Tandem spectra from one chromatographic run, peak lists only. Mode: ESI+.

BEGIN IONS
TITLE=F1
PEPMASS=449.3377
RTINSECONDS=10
59.062 32
88.111 4
171.130 2
171.148 5
282.927 2
301.141 5
363.975 3
366.182 2
367.216 5
386.936 3
405.023 2
414.259 2
431.120 3
431.205 4
431.255 4
431.365 2
432.262 2
449.341 100
END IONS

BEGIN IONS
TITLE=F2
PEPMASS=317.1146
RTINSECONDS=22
59.061 15
80.946 6
88.110 11
98.974 11
102.091 8
102.124 14
158.958 10
187.088 14
196.944 8
215.073 7
235.084 9
256.957 100
257.066 6
258.241 9
282.240 17
299.152 11
300.130 7
300.211 9
END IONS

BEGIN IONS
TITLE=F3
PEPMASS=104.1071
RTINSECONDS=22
56.052 1
58.066 19
59.073 2
60.081 31
104.105 100
END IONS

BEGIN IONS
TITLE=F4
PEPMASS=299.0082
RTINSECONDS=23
104.992 2
130.942 3
135.002 100
187.001 6
217.006 8
217.047 3
217.080 6
217.105 5
243.066 2
299.008 56
END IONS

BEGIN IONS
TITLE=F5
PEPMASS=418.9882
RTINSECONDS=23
90.979 3
104.992 45
172.979 20
177.035 2
186.994 100
254.981 86
255.056 5
268.997 97
336.985 7
337.061 5
337.129 5
351.007 3
418.990 97
END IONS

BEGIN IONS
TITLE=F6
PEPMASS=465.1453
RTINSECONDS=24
104.992 5
186.994 17
301.140 100
465.146 21
END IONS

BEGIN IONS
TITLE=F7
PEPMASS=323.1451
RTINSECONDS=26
104.994 25
128.952 4
180.981 5
186.989 3
240.937 3
241.067 7
262.139 2
262.978 100
263.088 9
263.135 5
263.991 7
323.141 27
END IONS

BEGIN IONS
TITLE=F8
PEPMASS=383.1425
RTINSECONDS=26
301.140 100
383.139 11
END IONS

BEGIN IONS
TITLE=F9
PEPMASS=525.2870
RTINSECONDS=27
135.005 1
139.124 3
180.982 1
247.093 13
247.135 5
301.140 18
338.996 2
409.150 4
412.148 1
421.005 3
443.091 2
465.014 3
465.046 3
507.262 2
525.288 100
END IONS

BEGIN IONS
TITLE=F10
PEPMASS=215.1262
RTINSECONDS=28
102.090 1
102.130 9
113.951 14
114.090 2
123.079 2
127.085 1
131.075 3
131.961 4
154.977 15
155.077 1
155.107 4
173.127 9
174.010 1
179.147 2
197.066 1
197.158 3
198.125 3
215.126 100
END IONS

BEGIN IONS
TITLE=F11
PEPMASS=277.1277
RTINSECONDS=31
68.999 3
98.976 13
111.007 5
115.039 14
129.020 5
139.004 6
149.025 5
157.016 11
157.049 100
158.012 10
199.023 6
203.090 39
217.043 10
217.068 3
221.113 4
221.135 4
235.169 6
277.132 53
END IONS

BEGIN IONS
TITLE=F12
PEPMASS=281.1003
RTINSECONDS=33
113.063 3
119.050 4
121.027 5
123.031 7
149.024 61
150.027 96
151.028 100
160.991 2
180.980 2
198.085 2
205.083 3
206.088 17
207.091 18
207.107 3
221.148 2
223.132 4
246.139 2
263.159 11
END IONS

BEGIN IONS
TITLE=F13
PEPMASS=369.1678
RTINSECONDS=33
88.116 32
89.118 7
101.060 3
105.071 42
128.952 2
164.958 10
212.940 6
239.026 12
266.977 13
324.151 14
352.232 15
369.165 100
END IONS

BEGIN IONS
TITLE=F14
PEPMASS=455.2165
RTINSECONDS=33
69.045 38
105.072 3
121.066 2
173.104 1
267.119 2
306.916 1
387.182 9
395.106 2
395.178 3
410.929 1
437.078 1
455.218 100
END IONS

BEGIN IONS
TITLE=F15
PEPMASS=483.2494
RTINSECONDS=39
69.047 21
97.078 2
119.085 12
135.080 3
281.135 3
295.124 1
362.975 1
404.844 1
415.204 10
415.222 9
465.190 2
483.249 100
END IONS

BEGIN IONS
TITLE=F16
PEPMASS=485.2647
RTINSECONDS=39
69.048 1
71.062 35
99.092 4
119.084 1
219.040 1
425.120 6
425.151 3
468.221 2
485.265 100
END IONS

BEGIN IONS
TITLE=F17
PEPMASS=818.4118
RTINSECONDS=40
119.086 12
135.082 5
281.136 9
387.180 27
404.205 21
413.898 2
415.212 100
432.240 48
818.400 38
END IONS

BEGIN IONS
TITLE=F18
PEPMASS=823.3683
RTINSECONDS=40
409.163 26
437.191 100
823.357 48
END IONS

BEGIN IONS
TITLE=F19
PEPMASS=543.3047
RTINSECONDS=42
87.055 12
129.069 5
129.103 78
129.142 4
230.250 6
322.164 4
378.944 3
409.151 4
409.177 3
413.200 5
420.907 5
437.194 53
438.909 8
456.244 12
482.891 3
482.950 5
525.893 4
543.312 100
END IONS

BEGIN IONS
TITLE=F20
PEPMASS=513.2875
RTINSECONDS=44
99.091 77
124.992 16
133.092 16
259.066 24
295.199 28
327.202 48
328.199 27
351.135 28
352.128 39
379.100 60
393.173 49
411.159 16
430.188 17
452.888 15
453.153 100
453.168 30
453.229 22
496.389 71
END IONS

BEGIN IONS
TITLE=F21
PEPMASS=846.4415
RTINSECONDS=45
119.084 14
135.085 2
281.131 3
281.142 3
295.120 2
415.210 100
432.236 45
784.182 4
784.839 4
829.446 3
846.451 28
END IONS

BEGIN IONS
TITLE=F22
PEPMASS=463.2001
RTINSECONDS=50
59.062 17
298.947 7
301.143 10
314.884 4
340.844 5
340.889 3
342.022 4
343.129 4
358.936 4
380.953 7
381.184 6
400.928 3
400.978 4
403.139 4
430.076 3
445.212 3
446.116 10
463.199 100
END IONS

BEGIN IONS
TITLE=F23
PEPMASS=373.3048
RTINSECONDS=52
59.063 47
88.110 5
88.114 5
98.978 5
109.064 3
119.092 2
177.133 2
271.940 48
296.919 1
312.967 5
315.269 4
338.225 4
354.931 3
355.081 8
356.108 10
356.282 6
373.301 100
END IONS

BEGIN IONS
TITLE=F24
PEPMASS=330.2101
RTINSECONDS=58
91.056 68
98.978 5
121.028 3
149.023 91
197.122 3
205.086 47
239.066 5
256.119 3
257.235 3
257.253 4
263.233 3
277.180 3
277.214 5
295.221 5
313.142 100
313.237 7
313.247 4
313.272 5
END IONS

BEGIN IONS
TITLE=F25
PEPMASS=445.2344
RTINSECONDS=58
59.064 87
301.153 8
351.116 100
392.154 19
427.298 20
END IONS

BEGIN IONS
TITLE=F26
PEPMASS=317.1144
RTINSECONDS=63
98.974 6
190.903 4
214.953 4
216.946 3
230.243 5
254.257 4
256.266 3
256.964 100
257.187 6
257.972 3
264.237 4
271.206 2
281.250 4
282.251 25
298.954 4
299.184 3
300.257 12
317.116 91
END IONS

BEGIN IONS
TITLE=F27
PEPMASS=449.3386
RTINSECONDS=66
59.063 100
88.111 11
137.090 2
170.130 4
171.150 20
286.244 3
291.192 3
297.132 3
344.961 7
345.006 7
366.169 15
366.235 4
367.130 18
367.161 26
389.281 4
408.201 6
414.095 4
END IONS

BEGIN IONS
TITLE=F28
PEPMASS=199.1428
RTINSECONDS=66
57.936 9
71.954 5
74.097 4
97.990 6
98.961 17
98.976 100
113.983 6
116.949 14
138.965 5
140.002 21
144.958 4
157.974 78
158.010 57
180.977 8
181.032 5
181.085 4
181.110 4
199.139 27
END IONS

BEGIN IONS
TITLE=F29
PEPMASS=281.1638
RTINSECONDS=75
121.027 4
122.032 3
123.034 5
149.023 58
150.025 73
151.028 100
198.164 3
205.086 2
206.086 9
207.092 22
223.084 2
239.148 4
281.164 31
END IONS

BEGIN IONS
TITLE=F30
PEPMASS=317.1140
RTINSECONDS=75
59.061 4
98.976 12
214.947 9
234.902 2
256.962 100
258.073 10
264.248 8
274.974 5
END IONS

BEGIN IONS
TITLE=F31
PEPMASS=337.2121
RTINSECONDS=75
59.063 100
279.094 11
337.212 56
END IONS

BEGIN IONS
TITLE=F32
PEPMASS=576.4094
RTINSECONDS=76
133.081 7
149.019 8
150.024 2
205.088 3
233.190 6
277.210 6
277.227 12
279.158 10
280.146 6
280.160 8
385.183 2
413.300 5
447.253 3
559.361 6
559.389 12
559.422 6
576.408 100
END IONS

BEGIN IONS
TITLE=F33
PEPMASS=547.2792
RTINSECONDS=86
59.063 10
89.061 3
121.064 2
133.086 7
165.092 2
166.095 2
177.110 2
248.207 5
291.229 4
292.237 6
335.257 3
336.260 4
403.236 5
404.233 11
486.969 3
529.379 4
530.376 58
547.282 100
END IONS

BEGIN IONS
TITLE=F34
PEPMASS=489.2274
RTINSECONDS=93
105.071 28
119.049 7
249.110 4
322.909 2
341.008 4
369.163 7
383.165 3
384.990 3
406.234 3
426.933 3
428.873 6
428.953 3
429.235 4
429.257 5
444.956 3
448.171 3
472.265 3
489.227 100
END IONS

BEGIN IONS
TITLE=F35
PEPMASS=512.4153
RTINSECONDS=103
89.061 3
125.001 1
133.086 4
177.111 3
184.073 19
185.076 9
186.077 7
213.222 1
221.137 1
257.246 2
301.272 2
327.199 7
327.289 5
451.364 1
494.352 1
495.389 37
512.415 100
END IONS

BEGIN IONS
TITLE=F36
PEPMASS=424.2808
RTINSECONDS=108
89.061 4
133.086 4
155.009 31
239.148 7
253.252 9
323.226 3
407.255 100
407.336 52
424.282 42
END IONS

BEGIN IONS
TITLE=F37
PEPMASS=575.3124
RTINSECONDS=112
59.063 7
149.023 11
150.025 3
205.085 6
206.088 4
279.157 16
280.162 14
296.178 1
297.144 1
297.186 1
297.230 1
451.218 1
515.098 1
517.360 1
532.333 2
533.329 1
555.333 1
575.313 100
END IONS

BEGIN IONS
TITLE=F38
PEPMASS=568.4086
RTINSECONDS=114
104.107 2
184.073 12
492.344 7
510.354 100
568.407 15
END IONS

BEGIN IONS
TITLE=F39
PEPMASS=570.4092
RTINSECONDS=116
104.106 2
184.073 6
185.074 4
186.076 2
494.345 3
511.356 19
512.360 100
540.313 10
570.415 16
END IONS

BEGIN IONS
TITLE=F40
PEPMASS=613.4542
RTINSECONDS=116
104.107 9
126.089 1
335.125 13
335.260 3
510.373 4
511.349 3
511.367 2
512.351 2
512.382 3
551.329 8
613.449 100
END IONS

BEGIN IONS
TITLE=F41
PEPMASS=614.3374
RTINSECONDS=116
104.106 3
327.292 3
451.216 22
473.264 40
532.336 99
554.321 13
614.339 100
END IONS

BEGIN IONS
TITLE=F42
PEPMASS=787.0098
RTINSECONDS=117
473.264 18
532.334 100
787.014 29
END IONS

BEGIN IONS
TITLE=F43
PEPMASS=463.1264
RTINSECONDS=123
59.066 4
149.044 11
207.034 41
223.063 48
265.010 8
267.009 11
281.052 100
297.085 51
301.138 4
301.150 3
341.017 13
342.011 6
355.068 37
371.105 37
445.121 12
446.108 6
446.125 6
463.122 17
END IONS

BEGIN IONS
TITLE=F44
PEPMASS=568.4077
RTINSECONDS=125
104.108 2
184.073 16
492.338 4
510.355 100
END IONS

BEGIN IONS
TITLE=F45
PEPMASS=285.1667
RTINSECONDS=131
59.063 5
88.113 4
100.037 3
127.087 2
142.085 13
155.031 17
159.075 3
165.003 7
181.016 8
184.094 6
184.103 4
201.122 10
226.136 5
229.107 5
243.130 5
267.175 2
267.194 3
285.166 100
END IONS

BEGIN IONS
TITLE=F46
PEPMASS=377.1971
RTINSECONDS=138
59.062 2
98.977 2
217.055 10
256.964 49
261.043 11
274.973 2
294.157 2
295.194 76
317.024 5
336.219 10
377.199 100
END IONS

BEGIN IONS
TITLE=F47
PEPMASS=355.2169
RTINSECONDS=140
149.025 5
271.933 2
295.194 100
296.201 5
297.237 3
355.217 31
END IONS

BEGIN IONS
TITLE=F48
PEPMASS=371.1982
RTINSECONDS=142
59.063 54
88.112 3
101.063 3
111.048 2
129.056 8
164.956 3
166.951 6
241.183 4
259.186 7
268.266 6
268.969 9
295.196 3
308.972 4
310.889 3
329.935 3
352.914 3
355.073 3
371.197 100
END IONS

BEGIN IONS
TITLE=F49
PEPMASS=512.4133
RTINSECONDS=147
88.116 2
89.065 2
133.080 7
133.101 2
177.114 3
184.071 3
239.147 2
294.212 3
327.177 3
327.199 33
327.297 3
351.132 3
452.229 4
477.239 6
495.244 5
495.252 5
495.388 12
512.418 100
END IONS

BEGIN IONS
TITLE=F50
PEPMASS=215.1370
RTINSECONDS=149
89.034 11
113.951 100
113.968 13
114.041 12
131.080 28
131.087 12
131.959 14
154.928 18
154.977 61
172.997 10
173.091 10
173.121 23
173.132 44
173.977 13
183.087 17
197.112 18
198.080 10
198.139 10
END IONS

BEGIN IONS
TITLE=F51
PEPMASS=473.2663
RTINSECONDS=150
59.062 14
88.114 1
195.059 1
195.069 2
281.048 1
301.141 5
352.920 1
352.962 1
353.145 2
413.276 2
414.266 2
473.263 100
END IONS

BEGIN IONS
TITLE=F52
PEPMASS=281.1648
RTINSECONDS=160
65.040 2
121.030 2
122.031 4
123.033 7
149.022 61
150.026 92
151.027 100
205.085 4
206.088 18
207.091 28
264.122 2
281.166 39
END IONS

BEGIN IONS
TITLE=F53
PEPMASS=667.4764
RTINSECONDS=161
89.061 1
133.083 5
623.252 2
658.974 7
667.471 100
END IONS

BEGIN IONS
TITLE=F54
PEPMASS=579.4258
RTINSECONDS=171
301.141 100
570.918 5
579.426 23
END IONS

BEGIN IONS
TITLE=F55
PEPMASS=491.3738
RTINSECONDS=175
57.070 2
89.061 7
124.079 2
133.087 8
177.111 10
199.128 2
221.139 4
265.167 2
313.316 3
353.215 2
357.333 3
362.228 5
363.789 2
370.745 2
459.294 3
474.347 5
482.861 55
491.375 100
END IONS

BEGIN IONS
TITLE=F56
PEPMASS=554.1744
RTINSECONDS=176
207.032 7
223.063 22
266.998 15
281.051 17
297.084 5
341.013 3
355.068 62
371.101 100
519.137 5
537.150 11
554.174 31
END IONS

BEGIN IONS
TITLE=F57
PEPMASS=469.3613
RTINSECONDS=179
89.059 10
124.081 2
133.084 9
177.108 6
199.131 2
221.136 6
265.164 2
283.186 2
309.251 3
340.209 9
357.331 4
409.258 3
415.246 7
452.339 7
452.361 4
459.275 6
460.844 68
469.361 100
END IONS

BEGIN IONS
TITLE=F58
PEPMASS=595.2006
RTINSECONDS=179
59.062 18
317.115 4
317.135 2
488.060 1
535.043 1
535.124 1
576.884 2
595.201 100
END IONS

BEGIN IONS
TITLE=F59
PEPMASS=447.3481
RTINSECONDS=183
59.063 3
88.110 1
89.062 8
133.086 14
177.111 7
199.130 2
221.143 4
265.165 2
309.178 2
318.195 12
326.704 2
406.190 2
406.310 8
412.309 2
415.265 2
430.320 12
438.836 61
447.347 100
END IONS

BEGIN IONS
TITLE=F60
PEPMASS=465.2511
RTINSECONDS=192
120.967 2
186.999 3
213.010 4
293.185 2
301.136 5
301.151 2
323.220 25
375.207 2
375.222 3
383.262 11
391.189 2
391.216 7
405.228 51
406.242 2
430.261 3
447.416 4
448.232 2
465.248 100
END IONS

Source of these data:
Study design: Huh-7 (HuH-7 Lok) hepatoma cells with stable overexpression or shRNA knockdown of NAFLD-associated genes (GCKR, PPP1R3B, TM6SF2) were lipid-starved and loaded with oleic acid. Untargeted lipidomics compares each modified line with its vector or non-targeting control.
Run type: standard
Material: lipid standard mixture
Method: positive mode QTOF lipidomics
Title: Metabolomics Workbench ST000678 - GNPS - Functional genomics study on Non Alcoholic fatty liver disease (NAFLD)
